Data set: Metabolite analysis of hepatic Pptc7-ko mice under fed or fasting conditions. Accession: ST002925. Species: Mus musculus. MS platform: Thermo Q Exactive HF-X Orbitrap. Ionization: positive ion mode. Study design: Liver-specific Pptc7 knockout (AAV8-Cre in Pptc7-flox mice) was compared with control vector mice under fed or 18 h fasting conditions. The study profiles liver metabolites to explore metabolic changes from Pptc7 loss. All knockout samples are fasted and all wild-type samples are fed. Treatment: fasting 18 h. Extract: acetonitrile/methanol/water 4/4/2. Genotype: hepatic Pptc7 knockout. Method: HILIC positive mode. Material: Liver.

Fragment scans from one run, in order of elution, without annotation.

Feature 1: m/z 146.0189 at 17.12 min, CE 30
strong (>30%): 57.0342 58.9579 70.9177 78.0920 83.8737 85.0654 126.8889 128.1069

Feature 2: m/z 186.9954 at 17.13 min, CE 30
strong (>30%): 104.9927

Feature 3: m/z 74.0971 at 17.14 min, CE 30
strong (>30%): 74.0971
medium (5-30%): 56.0502 57.0342
weak (<5%): 57.0455

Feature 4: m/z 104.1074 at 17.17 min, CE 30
strong (>30%): 104.1075
medium (5-30%): 58.0659 60.0815
weak (<5%): 59.0737 87.0447

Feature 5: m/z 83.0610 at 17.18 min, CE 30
strong (>30%): 83.0611
medium (5-30%): 56.0502

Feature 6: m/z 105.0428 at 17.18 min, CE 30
strong (>30%): 56.0334 61.0848 79.0548 82.8765 97.0632

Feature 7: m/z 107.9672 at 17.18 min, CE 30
strong (>30%): 80.0500 81.0454
medium (5-30%): 63.9688 93.0578

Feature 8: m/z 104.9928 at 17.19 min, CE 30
strong (>30%): 61.0849 65.9871 79.0548

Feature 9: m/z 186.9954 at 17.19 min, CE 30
strong (>30%): 104.9928

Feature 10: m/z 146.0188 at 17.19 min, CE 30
strong (>30%): 51.9808 57.0342 69.0675 74.9213 85.8920 86.0609 87.0445 109.8809 128.0713 128.1073

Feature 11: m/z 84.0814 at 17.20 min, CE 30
strong (>30%): 84.0814
medium (5-30%): 56.0502
weak (<5%): 55.0550 67.0550 69.0580

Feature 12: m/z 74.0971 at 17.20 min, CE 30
strong (>30%): 74.0972
medium (5-30%): 56.0503 57.0343
weak (<5%): 57.0455 70.0658

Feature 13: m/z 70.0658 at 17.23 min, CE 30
strong (>30%): 70.0659
weak (<5%): 68.0502

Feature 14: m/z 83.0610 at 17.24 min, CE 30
strong (>30%): 83.0610
weak (<5%): 56.0502

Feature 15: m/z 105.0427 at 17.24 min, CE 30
strong (>30%): 60.0815 61.0848 66.9893 92.9812

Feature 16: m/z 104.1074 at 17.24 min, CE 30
strong (>30%): 104.1075
medium (5-30%): 58.0659 60.0815
weak (<5%): 59.0736 86.0607

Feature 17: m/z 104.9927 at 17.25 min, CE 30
strong (>30%): 58.5436 61.0848 64.2682 72.8685 77.2062 83.5746 95.2935 102.3986

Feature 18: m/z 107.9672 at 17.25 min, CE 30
strong (>30%): 52.9682 80.0502 81.0452

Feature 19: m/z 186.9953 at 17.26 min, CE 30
strong (>30%): 104.9928

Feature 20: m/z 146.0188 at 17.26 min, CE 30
strong (>30%): 57.0341 65.9138 83.9158 84.0814 86.0603 87.0446 113.0145

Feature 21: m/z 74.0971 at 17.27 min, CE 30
strong (>30%): 74.0971
medium (5-30%): 56.0502 57.0342
weak (<5%): 57.0455

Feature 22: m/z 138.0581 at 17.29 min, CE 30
strong (>30%): 96.9956 120.0478
medium (5-30%): 78.9852 96.0116 120.0113 138.0551
weak (<5%): 102.0371 115.0061 121.1014

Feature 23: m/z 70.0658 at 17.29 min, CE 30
strong (>30%): 70.0658
weak (<5%): 68.0501

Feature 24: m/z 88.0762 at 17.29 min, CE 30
strong (>30%): 70.0658 71.0498 88.0763
medium (5-30%): 59.0499
weak (<5%): 53.0392

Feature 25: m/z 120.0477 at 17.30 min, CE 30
strong (>30%): 120.0479
medium (5-30%): 96.0117 96.9957
weak (<5%): 78.0012 78.9852 92.0499 100.0218 102.0374 102.0919 110.0604

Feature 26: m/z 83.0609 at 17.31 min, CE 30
strong (>30%): 83.0610
weak (<5%): 55.0549 56.0502

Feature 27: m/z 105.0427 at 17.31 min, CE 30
strong (>30%): 61.0849 89.1106

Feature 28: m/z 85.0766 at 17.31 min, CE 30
strong (>30%): 68.0502 85.0766
medium (5-30%): 57.0536
weak (<5%): 53.0030 56.0502 56.0583 57.0343 57.0473 57.0706 67.0549

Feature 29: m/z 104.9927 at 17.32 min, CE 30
strong (>30%): 61.0848 79.0549

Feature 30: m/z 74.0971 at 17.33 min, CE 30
strong (>30%): 74.0971
medium (5-30%): 56.0502 57.0342
weak (<5%): 57.0455
